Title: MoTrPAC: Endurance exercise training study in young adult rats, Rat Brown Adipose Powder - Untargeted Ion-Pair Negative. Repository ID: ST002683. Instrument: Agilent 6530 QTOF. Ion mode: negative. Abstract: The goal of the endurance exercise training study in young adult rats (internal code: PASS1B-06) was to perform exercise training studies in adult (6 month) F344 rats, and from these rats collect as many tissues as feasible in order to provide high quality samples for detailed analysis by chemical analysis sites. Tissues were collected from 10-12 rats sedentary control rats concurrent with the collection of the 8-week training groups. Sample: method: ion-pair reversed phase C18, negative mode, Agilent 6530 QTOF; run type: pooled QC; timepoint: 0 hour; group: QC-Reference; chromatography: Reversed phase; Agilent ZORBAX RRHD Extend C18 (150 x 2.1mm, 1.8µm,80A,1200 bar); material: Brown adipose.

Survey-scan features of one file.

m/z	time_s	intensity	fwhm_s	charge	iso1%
906.011	944	1.9e3	31	-	-
416.284	944	1.7e3	5	-	-
552.086	944	1.7e3	6	-	-
631.471	945	6.3e3	4	1	37
1038.019	945	3.8e3	31	1	24
920.027	945	1.7e3	34	-	-
480.310	946	6.2e3	5	-	-
681.486	946	2.9e3	4	-	-
621.334	946	2.5e3	5	-	-
883.251	946	2.4e3	6	-	-
628.319	946	2.3e3	8	-	-
713.296	946	2.1e3	6	-	-
384.313	946	1.6e3	5	-	-
540.366	947	5.2e3	6	1	34
852.612	947	3.6e3	5	1	30
511.159	947	3.0e3	5	-	-
798.274	947	2.6e3	7	-	-
664.386	947	2.1e3	13	1	36
387.287	947	1.7e3	6	-	-
409.266	948	2.6e3	3	-	-
667.356	948	2.3e3	7	-	-
835.050	948	2.0e3	33	-	-
805.439	948	1.9e3	4	-	-
1108.715	948	1.9e3	4	1	55
1095.216	949	7.0e3	8	1	42
1180.194	949	6.6e3	8	1	33
494.300	949	4.8e3	93	-	-
349.236	949	2.6e3	5	-	-
465.319	951	1.9e3	5	-	-
316.921	952	6.7e3	33	-	-
231.944	952	5.8e3	33	-	-
953.041	952	3.5e3	31	-	-
566.382	952	2.9e3	8	1	44
736.057	952	2.5e3	32	-	-
571.341	952	1.7e3	9	-	-
317.249	953	2.4e3	5	-	-
739.312	953	1.7e3	7	-	-
715.416	954	4.4e3	5	1	51
821.034	954	2.4e3	32	1	40
1039.231	954	2.0e3	21	-	-
637.063	954	1.8e3	19	-	-
877.498	954	1.7e3	4	1	63
1160.946	954	1.7e3	29	-	-
250.145	955	3.6e3	4	-	-
450.300	955	2.7e3	6	1	32
954.253	955	2.3e3	11	-	-
433.333	955	1.9e3	6	-	-
665.094	956	3.1e3	20	-	-
566.102	956	3.0e3	31	-	-
627.365	956	2.1e3	9	-	-
491.323	956	2.1e3	23	-	-
390.227	957	6.1e3	5	1	19
387.252	957	4.4e3	5	-	-
552.353	957	4.0e3	7	1	47
574.333	957	2.4e3	4	-	-
388.255	957	1.9e3	4	-	-
905.197	958	6.1e3	5	1	30
283.264	958	5.5e3	15	-	-
990.175	958	5.4e3	4	1	29
1075.153	958	5.0e3	4	-	-
1160.130	958	3.7e3	4	-	-
543.305	958	2.1e3	8	-	-
562.313	959	3.7e3	5	1	41
828.612	959	3.3e3	5	-	-
1088.651	960	4.8e3	6	1	55
835.547	960	3.7e3	8	1	42
562.358	960	3.6e3	6	1	43
1173.628	960	3.6e3	5	1	58
568.361	961	3.8e3	7	-	-
834.533	961	3.4e3	8	-	-
749.359	961	3.4e3	6	1	33
848.549	961	2.7e3	7	1	50
441.249	961	1.9e3	5	-	-
919.511	961	1.7e3	10	1	56
508.340	962	6.4e3	6	1	31
752.332	962	4.1e3	8	1	34
523.328	962	3.2e3	5	1	36
1190.720	962	1.8e3	6	1	74
355.264	963	6.0e3	4	-	-
293.249	963	2.7e3	6	-	-
558.329	963	2.3e3	6	-	-
391.251	963	2.2e3	8	-	-
820.518	963	1.9e3	10	-	-
437.268	963	1.7e3	11	-	-
945.576	964	2.5e3	5	1	60
352.245	964	2.3e3	84	-	-
811.676	965	5.7e3	5	1	44
425.188	965	5.7e3	7	1	25
618.432	965	5.3e3	6	1	46
501.244	965	2.4e3	6	1	31
1051.517	965	2.4e3	14	1	60
1056.818	965	2.3e3	4	1	95
948.551	965	2.0e3	5	1	65
504.216	965	2.0e3	7	-	-
630.386	965	1.9e3	7	1	61
398.176	965	1.6e3	5	-	-
700.435	966	2.2e3	5	1	42
612.344	967	7.0e3	6	1	45
549.343	967	6.4e3	6	1	39
611.368	967	5.8e3	6	-	-
608.392	967	2.8e3	6	1	42
434.170	967	2.4e3	8	-	-
507.190	967	2.0e3	7	-	-
634.320	968	2.1e3	6	1	40
923.865	968	1.7e3	6	1	71
559.470	970	5.4e3	4	1	34
537.488	971	6.5e3	6	1	41
732.454	972	3.4e3	7	1	59
669.459	972	3.3e3	6	-	-
755.440	972	2.0e3	6	1	45
495.296	972	1.8e3	10	-	-
889.723	973	7.5e3	5	1	58
413.267	973	6.6e3	6	1	42
611.544	973	5.0e3	9	1	47
533.206	973	3.6e3	7	-	-
752.468	973	3.2e3	5	-	-
717.506	973	2.8e3	4	1	61
939.740	973	2.7e3	4	1	54
424.191	973	2.7e3	6	1	35
886.606	973	2.5e3	6	-	-
613.528	973	2.3e3	5	1	51
971.726	973	2.0e3	4	1	64
889.588	973	1.9e3	6	1	48
854.626	973	1.7e3	5	1	66
949.881	973	1.7e3	8	-	-
1122.996	974	3.6e3	67	-	-
530.232	974	3.4e3	7	-	-
381.174	974	2.8e3	5	-	-
536.181	974	2.6e3	7	-	-
749.492	974	2.1e3	5	-	-
527.258	974	2.0e3	8	-	-
682.422	974	1.8e3	6	-	-
535.411	974	1.7e3	7	-	-
460.184	975	2.5e3	9	-	-
950.883	975	1.7e3	7	1	49
618.184	975	1.7e3	4	-	-
634.269	978	7.5e3	6	1	27
599.368	978	7.3e3	8	-	-
974.180	978	4.7e3	6	-	-
1059.157	978	3.2e3	6	1	38
1144.134	978	3.1e3	6	1	33
568.317	978	1.8e3	78	-	-
804.224	979	6.4e3	6	1	30
889.202	979	4.5e3	6	1	37
546.316	979	2.4e3	7	-	-
665.094	980	2.7e3	53	-	-
750.072	980	2.2e3	42	-	-
354.226	981	2.9e3	6	-	-
1038.019	982	4.3e3	44	-	-
351.251	982	2.4e3	6	-	-
418.299	982	2.3e3	6	1	32
920.027	982	1.9e3	58	-	-
492.320	983	3.4e3	17	1	47
569.358	983	2.9e3	9	-	-
995.972	983	2.2e3	41	-	-
906.012	984	2.4e3	58	-	-
391.291	985	2.6e3	12	-	-
443.249	986	2.8e3	10	1	41
990.988	986	1.9e3	60	-	-
392.242	987	7.2e3	6	1	34
444.316	987	2.8e3	7	-	-
1039.233	987	2.7e3	29	-	-
386.328	987	2.0e3	6	-	-
854.301	987	2.0e3	18	1	44
684.348	987	1.7e3	8	-	-
389.268	988	6.2e3	6	1	32
467.288	988	4.5e3	7	1	40
596.393	988	3.0e3	8	1	41
506.243	988	1.9e3	9	-	-
489.177	988	1.9e3	5	-	-
1024.254	988	1.8e3	7	-	-
997.741	988	1.7e3	43	-	-
1124.209	989	2.6e3	13	1	30
580.117	989	2.5e3	53	-	-
954.254	989	2.5e3	28	-	-
835.050	989	2.2e3	26	-	-
807.019	989	1.7e3	29	-	-
1075.966	990	1.9e3	46	-	-
861.503	991	2.1e3	6	1	59
357.280	992	2.7e3	9	-	-
466.329	992	2.0e3	5	-	-
869.276	992	2.0e3	16	-	-
657.833	992	1.6e3	14	-	-
354.227	993	4.0e3	6	-	-
351.252	993	2.8e3	7	-	-
494.328	993	2.5e3	6	-	-
716.459	995	1.8e3	10	-	-
481.124	996	3.0e3	56	-	-
748.487	997	3.1e3	11	1	48
459.328	998	5.0e3	6	1	45
571.372	998	3.4e3	8	1	42
568.397	998	2.2e3	7	1	37
470.330	999	1.7e3	7	-	-
572.312	1000	2.6e3	10	1	59
851.540	1000	2.5e3	26	-	-
998.745	1000	1.7e3	29	-	-
847.572	1003	2.8e3	11	-	-
568.319	1006	1.7e3	40	-	-
416.325	1008	1.7e3	6	-	-
544.281	1009	5.3e3	48	-	-
